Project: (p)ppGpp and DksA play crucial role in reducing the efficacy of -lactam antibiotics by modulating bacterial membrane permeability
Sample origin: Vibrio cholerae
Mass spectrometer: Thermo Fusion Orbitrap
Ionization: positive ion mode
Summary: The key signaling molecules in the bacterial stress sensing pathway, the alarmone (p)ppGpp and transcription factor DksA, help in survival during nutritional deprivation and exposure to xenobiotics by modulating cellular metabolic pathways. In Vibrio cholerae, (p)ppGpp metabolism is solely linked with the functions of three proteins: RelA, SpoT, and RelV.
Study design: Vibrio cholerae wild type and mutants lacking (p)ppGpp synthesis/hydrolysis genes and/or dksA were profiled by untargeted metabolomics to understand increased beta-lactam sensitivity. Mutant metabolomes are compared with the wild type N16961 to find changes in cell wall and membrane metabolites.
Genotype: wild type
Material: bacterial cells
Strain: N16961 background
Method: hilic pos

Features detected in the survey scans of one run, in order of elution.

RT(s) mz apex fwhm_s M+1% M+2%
398 263.249 7.4e3 23 - -
398 155.143 6.6e3 14 - -
400 270.810 4.1e4 30 - -
400 406.743 3.3e4 32 - -
400 308.784 1.8e4 30 - -
400 260.053 1.3e4 18 - -
400 328.769 1.2e4 25 - -
400 496.650 1.1e4 23 - -
400 283.224 1.1e4 46 - -
400 460.692 7.8e3 19 - -
400 235.190 6.7e3 32 - -
400 248.186 6.4e3 28 - -
401 464.143 2.9e4 72 - -
401 322.761 2.3e4 30 - -
401 527.158 2.0e4 7 - -
401 202.155 1.8e4 7 - -
401 194.147 1.7e4 62 - -
401 296.306 1.7e4 39 - -
401 247.227 1.6e4 71 - -
401 139.148 9.6e3 48 - -
401 392.767 9.5e3 28 - -
401 125.071 9.3e3 50 - -
401 199.206 9.3e3 46 - -
401 354.285 8.8e3 50 - -
401 236.915 7.5e3 9 - -
401 242.042 6.7e3 11 - -
401 408.723 6.6e3 14 - -
401 126.055 6.2e3 21 - -
401 207.159 6.2e3 21 - -
403 543.132 7.6e4 7 - -
403 630.169 7.2e4 7 - -
403 286.784 5.4e4 35 - -
403 210.170 3.8e4 217 - -
403 293.288 3.7e4 149 - -
403 153.100 3.2e4 9 - -
403 204.226 2.8e4 37 - -
403 360.717 2.6e4 30 - -
403 272.808 1.9e4 32 - -
403 375.224 1.8e4 30 - -
403 254.837 1.6e4 30 - -
